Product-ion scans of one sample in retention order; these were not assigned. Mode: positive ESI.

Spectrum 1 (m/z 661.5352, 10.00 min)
93.0668;5
99.0328;5
145.0983;5
151.1070;6
157.1129;5
187.0675;5
187.1427;5
195.1254;7
203.1056;6
221.0748;6
223.1370;5
231.1034;6
256.2337;5
268.1174;5
286.2837;5
309.2763;10
317.1743;5
337.1001;5
379.2762;18
380.2683;6
385.2310;8
404.2404;6
489.3539;6
525.2653;5
601.4744;5
658.5107;7
659.4669;19
661.5348;100

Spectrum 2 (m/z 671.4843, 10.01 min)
99.0765;5
109.0955;7
133.0811;5
189.1105;6
227.1247;11
227.1654;4
239.2337;4
307.2655;5
309.2166;4
323.2580;4
333.1946;4
335.2181;18
337.2309;4
337.2716;9
338.2693;6
366.1330;5
371.2142;4
381.2190;5
399.2455;5
417.2220;4
483.3581;6
610.4727;5
615.4872;5
668.5117;4
668.5674;5
669.4683;9
669.5223;9
671.4850;100

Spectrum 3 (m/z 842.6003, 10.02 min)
99.0711;14
115.0693;16
117.0854;30
118.0875;16
175.1307;63
177.1049;16
186.1183;14
226.9464;24
233.1691;43
244.1624;33
291.2116;26
293.2034;16
307.2601;29
309.2736;56
310.2863;18
407.2970;20
465.3432;15
503.3620;21
505.3292;22
561.3543;15
563.3722;14
679.4660;15
839.5628;33
839.6517;100
840.1100;19
840.6019;28
840.6616;79
842.6004;48

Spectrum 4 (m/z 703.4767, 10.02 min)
95.0808;8
96.0782;8
125.0896;9
125.1322;9
137.1311;9
147.1151;16
177.1061;9
183.2133;9
184.0699;92
227.1252;9
277.2178;10
307.2596;18
309.2834;19
311.2906;42
312.3001;14
339.2871;24
339.3213;14
365.1337;74
419.2415;9
421.2192;10
495.3840;8
515.3737;13
531.3540;10
643.3640;10
688.5407;11
700.5052;8
701.5062;31
703.4735;100

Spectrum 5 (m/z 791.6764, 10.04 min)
133.0805;3
161.1131;3
175.1294;2
177.1104;4
184.0698;43
185.0710;7
188.0992;2
261.1660;2
283.2643;3
291.2308;3
307.2615;12
309.2762;100
309.3469;2
310.2799;25
311.2926;12
312.2955;5
337.1092;3
339.2878;3
353.3026;4
365.1361;3
441.3527;2
477.3661;2
479.3615;6
787.5956;3
788.5457;2
788.6161;4
789.5908;4
791.6706;8

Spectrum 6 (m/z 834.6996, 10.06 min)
89.0579;3
117.0860;7
127.1430;3
133.0795;3
175.1282;4
184.0687;5
221.1328;3
233.1730;4
291.2641;2
307.2571;6
309.2755;100
310.2792;27
311.2851;8
315.2862;2
321.2330;3
335.1459;2
353.3000;3
453.1261;2
482.2149;2
537.2711;13
538.2856;5
635.4691;3
639.3359;12
640.3403;6
781.4124;2
831.5936;3
832.5917;3
834.7051;25

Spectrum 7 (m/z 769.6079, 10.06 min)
120.9608;7
184.0704;81
185.0726;11
221.1419;9
225.1821;7
243.2069;12
260.2349;27
283.2617;55
284.2637;24
285.2689;8
307.2584;17
309.2739;25
325.2004;11
328.3238;10
334.1602;14
352.1683;7
363.0683;7
408.2382;10
570.5266;16
571.5228;10
588.5453;14
641.5029;7
683.4743;7
750.6027;7
766.4966;9
767.4981;13
767.5720;12
769.6138;100

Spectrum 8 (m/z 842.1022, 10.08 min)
115.0729;19
117.0866;43
157.1195;49
175.1299;51
186.1203;45
215.1414;48
233.1708;77
244.1611;36
270.7025;17
273.1908;26
291.2162;39
302.2046;22
307.2642;18
309.2766;17
349.2607;19
389.2572;23
407.2982;25
447.2915;25
505.3344;24
563.3778;24
621.4173;18
679.4549;19
737.5052;26
838.4673;40
839.4568;26
839.5651;31
839.6526;100
842.1016;71

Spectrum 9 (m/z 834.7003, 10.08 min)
115.0738;3
117.0833;3
133.0843;4
175.1306;3
177.1090;3
184.0681;3
307.2629;3
309.2759;100
310.2808;27
311.2869;4
315.2871;2
337.1078;3
350.9930;3
377.0820;2
383.2448;2
389.2558;2
435.2058;2
453.1372;2
481.1966;4
537.2682;7
538.2686;5
639.3331;7
640.3401;3
641.3416;2
781.4018;4
832.5803;2
834.7065;28

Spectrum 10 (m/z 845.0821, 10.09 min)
115.0723;19
117.0864;15
157.1167;17
175.1300;28
186.1192;16
215.1408;40
233.1729;25
244.1629;17
273.1840;15
291.2137;15
302.2079;12
331.2094;12
331.2286;20
389.2492;20
447.2981;29
505.3373;24
563.3796;20
564.3759;13
621.4107;16
679.4590;27
727.4208;18
737.4965;22
796.5484;12
841.5897;30
842.1073;34
842.6030;73
843.1160;28
845.0789;100

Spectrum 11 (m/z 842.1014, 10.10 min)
115.0714;23
117.0877;60
157.1187;41
159.1315;17
175.1301;73
186.1200;35
215.1431;35
233.1726;64
244.1639;32
262.1923;19
273.1862;35
291.2147;52
349.2612;18
389.2517;26
407.2955;18
425.3080;18
447.2928;32
505.3358;26
523.3817;16
563.3771;24
621.4170;33
679.4584;20
737.5068;21
838.4631;47
839.4621;29
839.6466;100
840.1203;26
842.1025;60

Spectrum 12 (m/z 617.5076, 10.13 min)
95.0801;4
135.1139;4
195.0959;7
211.0859;3
231.0888;3
256.2325;3
258.2619;3
279.2189;3
283.2596;9
299.2632;2
308.2632;4
308.3025;5
309.2670;3
317.2094;5
321.2409;4
335.1831;3
335.2109;3
339.2877;3
361.2149;3
394.3204;3
562.3749;3
601.5199;3
614.5912;7
615.4062;3
615.4704;6
615.5013;9
615.6072;3
617.5080;100

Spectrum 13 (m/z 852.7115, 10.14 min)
121.0961;4
125.1289;3
133.0816;5
177.1107;5
188.0984;3
210.1160;3
281.2110;4
283.2597;100
284.1915;4
284.2603;8
285.2757;3
305.9771;3
307.2617;6
309.2770;16
415.2202;5
415.3270;4
437.2462;3
505.3517;3
509.3760;3
515.3275;4
537.3464;4
561.3659;4
641.5106;3
721.4777;3
849.4999;6
849.6558;3
849.6806;4
852.7165;25

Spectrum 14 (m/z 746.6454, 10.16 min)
86.0944;3
121.0977;3
131.0663;3
133.0821;3
177.1068;3
184.0692;30
185.0736;4
191.1390;3
247.2407;3
261.1931;3
290.0998;3
307.2684;8
309.2757;100
310.2787;21
311.2901;36
312.3025;4
337.0986;8
353.3039;4
365.1371;3
433.3186;3
435.2128;3
445.2297;3
678.5930;3
743.4991;5
743.6153;3
744.4921;4
744.5653;3
746.6475;5

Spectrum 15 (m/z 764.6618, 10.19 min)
133.0816;4
184.0709;54
185.0754;5
186.0806;2
283.2213;2
283.2609;100
284.2634;18
285.2632;3
307.2609;2
309.2769;3
327.2889;3
337.1103;6
565.4384;2
761.5282;3
761.5849;3
762.5775;4
764.6552;5

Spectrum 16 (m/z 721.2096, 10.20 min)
115.0724;10
117.0868;23
157.1179;20
173.1150;9
175.1297;37
184.0703;14
186.1207;14
204.1507;6
233.1724;39
283.2599;100
284.2647;14
291.2159;24
309.2273;9
349.2588;9
380.2475;8
389.2481;12
438.2810;7
447.2849;14
465.3414;7
505.3312;15
563.3723;13
621.4181;16
622.4188;9
679.4596;8
680.4518;7
718.5018;8
719.5134;11
719.5753;7

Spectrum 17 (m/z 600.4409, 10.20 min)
95.0802;7
109.0968;13
133.0633;9
147.1093;5
161.0572;10
165.0864;7
177.1616;6
179.0673;13
192.1358;10
197.0776;10
207.0621;25
208.0631;7
218.1172;5
225.0344;7
225.0722;84
226.0795;9
264.1230;15
265.1180;9
281.1341;8
283.2626;6
299.1538;9
317.1704;100
318.1763;37
319.1857;26
365.1344;6
597.4100;5
597.4683;6
598.5210;8

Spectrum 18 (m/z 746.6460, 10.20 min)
144.1086;2
177.0888;2
177.1153;2
183.2133;3
184.0709;29
185.0716;5
203.1780;2
215.1611;2
249.1831;2
265.2457;4
289.2488;3
291.2345;5
305.2490;4
307.2611;3
309.2762;100
310.2790;30
311.2937;25
312.2988;8
325.2107;3
337.0965;6
389.2635;3
396.3853;2
398.3846;4
742.6059;3
743.5372;7
744.4897;4
744.5344;5
746.6562;5

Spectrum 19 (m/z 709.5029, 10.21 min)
91.0504;6
109.0968;13
133.0832;7
157.1185;7
185.1530;17
189.1254;7
207.1383;8
224.1482;7
227.1974;8
243.1366;8
261.1129;10
309.2777;22
311.2941;7
312.2873;9
365.1345;100
366.1379;17
367.1413;13
413.3000;6
497.3663;6
499.3864;7
641.5129;71
642.5122;52
706.4938;15
707.4142;8
707.4561;9
707.5380;52
707.5785;35
709.5038;14

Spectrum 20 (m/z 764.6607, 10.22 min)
133.0837;4
177.1118;2
184.0700;34
185.0713;5
283.2606;100
284.2648;16
285.2641;3
337.1028;4
761.5933;3
762.5369;4
762.5667;4
764.6653;12

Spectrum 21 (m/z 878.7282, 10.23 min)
95.0809;3
119.0817;3
131.0687;3
133.0787;6
177.1153;9
183.2054;4
227.2281;3
267.2029;3
271.2642;4
273.2590;3
307.2608;10
309.2755;100
309.3414;3
310.2821;23
311.2936;4
315.2886;3
353.2990;4
354.3060;3
376.9877;3
605.3615;2
641.5102;5
844.5770;3
845.0669;5
874.6608;3
875.6420;2
875.6878;4
876.6719;3
878.7299;32

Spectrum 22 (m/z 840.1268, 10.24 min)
115.0696;37
117.0866;60
157.1181;45
159.1366;18
175.1283;84
186.1197;19
204.1481;18
215.1439;21
233.1697;100
273.1813;41
291.2152;49
309.2732;28
310.2790;27
365.1338;24
389.2505;42
407.3002;32
447.2975;25
497.3518;24
499.3688;30
505.3353;24
563.3756;37
679.4615;39
737.5123;25
836.7009;58
837.4635;25
837.5668;26
837.6412;24
837.7142;20

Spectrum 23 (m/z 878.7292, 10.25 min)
117.0839;4
127.1429;2
133.0779;4
147.1114;2
175.1278;3
177.1105;3
227.2340;4
233.1707;3
234.1703;4
307.2609;3
309.2769;100
310.2834;16
311.2965;3
312.2973;3
335.2923;3
376.9854;3
394.9998;3
465.3605;3
505.3438;4
535.4041;3
565.4377;2
574.3975;3
641.5057;4
874.6074;2
874.6666;3
875.3065;3
876.6095;3
878.7280;20

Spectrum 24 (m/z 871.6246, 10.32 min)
115.0743;26
117.0866;80
133.0798;20
157.1178;31
175.1282;76
186.1214;39
215.1422;28
233.1715;95
244.1645;42
273.1832;46
291.2164;32
292.2162;33
309.2729;26
349.2594;28
389.2491;32
418.2812;21
505.3296;34
563.3710;21
621.4177;31
622.4279;28
679.4564;28
795.5429;25
868.6542;26
868.7003;34
869.1487;28
869.6494;38
869.6888;46
871.6273;100

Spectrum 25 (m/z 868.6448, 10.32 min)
99.0737;21
117.0861;44
157.1187;48
175.1313;100
186.1230;23
233.1740;72
271.2570;33
273.1845;66
291.2130;49
293.2090;19
309.2777;23
349.2629;29
447.2982;38
465.3470;33
498.3581;22
503.3321;20
505.3347;27
523.3878;25
534.3737;18
541.3873;18
561.3661;24
563.3760;26
621.4211;28
679.4769;22
865.6783;28
866.5735;25
866.6780;27
868.6428;62

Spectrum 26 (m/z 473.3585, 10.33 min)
93.0440;3
108.0814;4
111.0767;6
123.1086;3
145.1027;6
160.0915;4
161.1299;4
171.1344;24
179.1106;6
191.1040;24
251.1098;3
270.1903;5
295.2972;5
321.3210;5
340.1246;5
347.1333;6
373.2527;4
387.3066;4
473.3554;100

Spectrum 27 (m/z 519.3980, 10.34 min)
81.0644;3
97.0596;4
105.0645;3
127.1303;4
133.0972;3
143.0788;4
151.0675;3
160.1195;3
171.1359;17
179.0934;5
182.0628;3
195.1305;3
217.1152;5
223.2066;3
233.1121;100
234.1152;24
235.0849;7
235.1269;81
236.1297;7
237.1301;4
251.1279;5
252.1320;3
260.1654;3
261.1431;6
407.2379;15
408.2431;7
517.3875;16
519.3937;44

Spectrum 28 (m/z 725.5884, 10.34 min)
117.0853;4
175.1306;8
215.1461;5
233.1750;8
279.0804;4
283.2592;9
284.2654;11
285.2664;4
309.2754;4
313.1972;5
387.2551;5
389.2538;6
409.2631;5
429.2734;3
438.7919;4
447.2893;16
448.2946;6
496.3203;4
505.3342;9
525.8486;4
554.3714;4
563.3745;9
621.4244;7
622.4233;3
679.4532;7
680.4700;4
723.5428;4
725.5893;100

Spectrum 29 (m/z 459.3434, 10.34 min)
119.0417;5
120.0837;6
161.0978;4
173.2125;5
174.1267;13
212.2326;15
276.2187;4
324.3210;5
325.1584;4
366.4062;19
429.2337;4
459.3417;100

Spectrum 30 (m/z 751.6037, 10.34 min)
120.9637;4
133.0827;3
142.0803;3
146.9741;5
166.0898;4
184.0697;4
219.1282;3
233.1128;4
254.1567;3
269.2433;3
283.1688;5
307.2631;4
309.2777;29
310.2785;21
311.2896;19
312.3038;4
337.2675;5
393.2065;3
436.3533;3
457.3228;3
499.2539;3
563.3579;3
569.4505;4
615.4879;5
707.4935;5
709.5601;4
749.6031;9
751.6019;100

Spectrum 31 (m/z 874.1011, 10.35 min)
115.0710;11
117.0859;18
157.1178;22
159.1335;11
175.1300;31
186.1213;30
215.1425;38
233.1692;27
244.1638;23
273.1844;12
291.2144;14
302.2069;15
309.2719;26
389.2483;18
447.2863;27
448.2884;11
503.3155;11
505.3317;30
563.3786;18
621.4146;23
622.4210;11
679.4667;26
737.5003;30
808.5815;11
871.1232;47
871.6158;60
872.1193;30
874.1015;100

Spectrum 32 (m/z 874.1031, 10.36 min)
115.0702;16
117.0887;24
157.1180;12
175.1320;26
186.1209;42
206.1382;16
215.1437;21
233.1731;31
244.1641;34
273.1874;15
291.2127;21
302.2020;20
309.2774;13
331.2198;14
367.2657;12
389.2487;20
447.2884;28
505.3351;31
563.3713;30
621.4167;21
679.4561;39
737.4991;22
796.5458;12
853.5772;9
871.1149;40
871.6263;67
872.1287;31
874.1019;100

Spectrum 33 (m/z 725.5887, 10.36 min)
117.0866;6
157.1138;4
184.0694;5
199.1658;6
233.1701;3
283.2584;12
284.2652;9
285.2677;7
309.2746;6
313.1964;5
380.2422;6
389.2444;4
409.2731;5
409.7700;4
438.2934;4
445.2668;3
447.2874;5
467.3026;7
505.3311;10
525.3444;3
563.3755;9
589.4824;4
621.4147;6
622.4161;7
679.4555;5
723.5252;5
723.5564;5
725.5888;100

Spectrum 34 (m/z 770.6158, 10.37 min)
153.0884;4
165.1626;6
184.0695;66
184.1257;4
199.1660;11
200.0884;4
222.1324;5
283.2689;8
284.2655;14
285.2724;5
293.2115;4
309.2782;4
311.2954;5
325.2028;4
337.1147;4
338.1058;4
365.1378;6
407.3613;4
411.2914;4
423.3553;4
459.3429;10
570.5391;4
766.4834;4
766.6645;4
767.5609;10
768.5506;8
768.6537;5
770.6210;100

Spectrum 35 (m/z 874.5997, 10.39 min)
117.0874;56
157.1175;35
175.1293;44
186.1192;53
206.1354;22
215.1409;38
233.1707;41
244.1609;36
273.1821;44
302.2061;36
309.2758;21
331.2278;31
389.2502;40
447.2958;30
505.3335;44
563.3766;52
621.4193;43
622.4214;22
679.4615;39
737.4955;37
795.5421;23
796.5457;21
871.1226;68
871.6224;84
872.1255;81
872.6055;30
872.6219;32
874.5994;100

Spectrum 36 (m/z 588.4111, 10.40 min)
117.1346;24
157.1014;23
186.1208;30
231.1695;25
233.1696;49
244.1566;41
249.1910;38
273.1819;30
283.2602;31
303.1590;27
305.1722;60
307.1816;26
317.1702;33
331.2095;26
387.2344;33
389.2494;39
397.3809;29
430.2815;28
438.7875;27
448.2933;55
505.3318;100
518.3862;27
531.4106;24
554.8680;23
563.3728;59
564.3776;46
585.4429;58
586.3101;26

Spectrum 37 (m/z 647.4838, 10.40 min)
95.0837;3
97.0960;3
125.0915;3
131.0798;3
137.1322;3
145.0977;3
155.1157;3
195.1191;4
216.1448;3
255.1642;3
264.2635;3
310.2818;5
319.2293;4
325.2792;4
337.1023;88
337.1540;3
337.2414;5
343.2202;5
362.1962;7
391.2482;6
392.2463;3
448.3156;3
531.3930;3
533.3696;3
591.4899;3
644.5097;4
645.4731;18
647.4797;100

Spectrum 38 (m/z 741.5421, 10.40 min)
117.0871;61
137.1033;26
157.1201;26
173.1136;27
177.1105;27
185.1094;30
186.1207;40
195.1527;29
215.1648;25
231.1545;25
233.1714;43
233.2621;25
251.1799;25
309.2778;98
337.1006;100
389.2435;46
397.3785;28
427.3090;32
447.2960;55
563.3776;33
564.3729;26
599.4916;32
621.4087;36
672.4826;33
680.4662;27
737.4781;34
738.5522;38
739.5819;98

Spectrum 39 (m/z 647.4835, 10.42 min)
95.0807;3
123.0767;3
141.1251;3
165.0479;3
177.0875;3
183.1389;3
225.1064;4
264.2718;4
280.2321;5
282.2452;3
283.2624;5
295.2533;5
298.2748;3
309.2761;10
314.2728;6
315.2899;3
335.1834;3
335.2220;14
337.1005;40
353.2053;3
360.2128;3
361.1906;3
389.2167;6
391.2426;21
644.4570;3
644.5042;3
645.4589;16
647.4800;100

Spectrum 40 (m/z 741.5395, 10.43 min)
99.0729;12
115.0699;25
117.0878;31
157.1174;32
175.1286;100
184.0702;20
233.1696;17
243.1553;12
291.2153;26
309.2776;41
367.2729;13
371.2380;14
380.2403;13
397.3796;11
447.2917;21
448.2955;12
496.3192;20
505.3314;17
563.3740;20
599.4975;20
621.4143;18
679.4668;14
737.4960;25
737.5918;14
738.5410;17
739.5051;23
739.5571;41
739.6105;25

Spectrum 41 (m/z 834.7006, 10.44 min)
133.0823;4
158.9579;2
175.1272;4
177.1095;4
271.2667;2
309.2763;100
310.2797;28
311.2878;3
335.2837;2
353.2989;3
830.5786;3
830.6407;2
831.5287;2
831.5726;2
832.5806;4
834.6986;30

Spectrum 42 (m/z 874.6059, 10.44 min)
117.0860;33
157.1175;23
175.1306;33
186.1210;53
215.1419;47
233.1719;41
244.1620;30
273.1851;33
291.2173;16
302.2086;23
309.2746;17
331.2273;27
360.2477;12
389.2490;25
447.2932;25
505.3326;17
563.3757;25
621.4150;34
679.4584;24
680.4668;12
737.5058;25
738.4969;14
795.5464;20
871.1229;70
871.6251;50
872.1228;54
872.6250;26
874.6036;100

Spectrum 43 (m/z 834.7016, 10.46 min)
89.0550;2
117.0868;4
133.0837;3
177.1106;4
183.2053;2
221.1348;2
233.1725;2
309.2764;100
310.2781;18
311.2816;2
353.3024;2
621.4193;2
831.5950;2
834.7014;16

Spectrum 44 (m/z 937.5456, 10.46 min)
125.0616;1
131.0669;1
177.1082;2
229.1423;2
283.1756;1
283.2571;2
305.2468;2
307.2603;6
309.2757;9
311.2935;3
349.1949;1
395.0216;3
396.0228;2
397.0308;2
410.2242;2
411.0373;1
413.0396;3
414.0352;2
469.0927;4
526.1591;4
583.2319;1
769.5616;1
821.5797;1
903.1249;2
934.7357;1
935.5370;30
935.6428;2
937.5497;100

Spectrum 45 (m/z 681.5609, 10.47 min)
109.0963;3
123.0402;3
151.1069;5
195.1232;3
199.1668;3
203.1692;3
244.0999;4
283.2589;11
283.3023;3
284.2688;8
285.2669;3
337.1033;45
338.1069;4
365.1338;100
366.1377;20
367.1407;4
383.2505;6
401.2313;3
429.2629;4
494.3979;3
561.3477;3
615.4979;16
616.4959;8
678.4730;5
678.5630;3
679.5246;7
679.5552;8
681.5592;85

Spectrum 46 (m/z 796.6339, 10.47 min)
87.0402;3
115.0738;6
117.0866;4
149.1373;3
159.1399;6
184.0682;13
197.1221;5
227.1973;4
233.1706;8
253.2128;3
291.2151;3
309.2230;3
309.2781;7
310.2790;7
311.2883;9
337.1060;6
409.2783;3
437.2557;4
505.3327;3
556.3231;3
737.4962;4
793.5886;4
793.6200;5
793.8430;4
794.5170;3
794.5648;4
794.6298;4
796.6335;100

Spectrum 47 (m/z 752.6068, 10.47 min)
117.0899;4
146.9744;5
158.0528;4
165.0841;4
207.0956;4
213.1876;4
219.1222;6
227.1961;41
228.1976;4
253.2166;5
307.2563;4
309.2715;16
310.2743;9
311.2933;12
312.2924;9
328.1212;4
351.2152;4
359.2815;4
471.2966;5
495.3127;4
569.4530;7
615.5039;9
616.4959;6
748.6006;4
749.5593;5
750.5851;8
750.6345;5
752.6040;100

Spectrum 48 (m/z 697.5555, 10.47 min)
125.0945;4
133.0998;4
146.0899;3
151.1052;3
174.1320;3
195.1255;5
233.1098;4
257.1865;3
309.2794;11
310.2753;5
333.2101;4
354.3475;3
364.1806;3
387.2076;3
387.2475;13
395.3817;3
413.2660;4
415.2156;4
415.2782;4
443.2793;3
492.3858;3
515.3890;5
641.4924;3
693.6046;3
694.5574;6
695.4689;5
695.5361;15
697.5544;100

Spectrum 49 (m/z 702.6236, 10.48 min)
93.0676;4
127.1460;4
133.0814;4
151.0789;3
184.0692;9
207.1810;4
227.1213;4
229.1938;4
239.1468;5
297.2714;5
309.2767;100
310.2814;23
311.2910;39
312.2959;7
339.2960;7
364.2604;4
365.1367;8
381.2195;4
387.2522;10
399.2360;8
417.2178;5
419.2470;4
419.2968;4
451.3620;4
531.4009;4
585.4317;4
699.4739;5
699.5513;33

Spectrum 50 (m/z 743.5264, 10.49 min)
108.0838;5
115.0694;8
117.0871;18
137.1040;5
157.1181;12
158.1209;8
175.1311;19
184.0704;14
186.1178;6
233.1726;16
273.1965;8
291.2166;8
309.2761;100
310.2815;21
315.2848;6
337.0963;6
389.2511;10
409.2673;6
447.2914;7
563.3759;5
619.3967;6
679.4557;7
680.4633;6
739.5836;7
740.5756;5
740.6230;7
741.5776;40
743.5325;15

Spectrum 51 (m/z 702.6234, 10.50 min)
133.0817;3
151.0918;3
163.0721;5
227.1244;4
229.1950;5
261.1082;3
261.1455;3
261.2589;3
262.1095;3
275.1655;3
284.2610;4
299.0587;3
309.2759;100
310.2792;19
311.2903;17
312.2975;4
339.2838;3
365.1329;10
387.2501;7
399.2292;7
403.2480;4
417.2239;3
445.2670;3
517.3860;3
699.5103;6
699.5543;9
700.5078;5
700.5480;5

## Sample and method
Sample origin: Homo sapiens
Acquired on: maXis
Study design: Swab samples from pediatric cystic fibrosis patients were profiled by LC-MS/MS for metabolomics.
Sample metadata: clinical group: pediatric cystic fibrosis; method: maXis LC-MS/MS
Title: Pediatric CF samples
Repository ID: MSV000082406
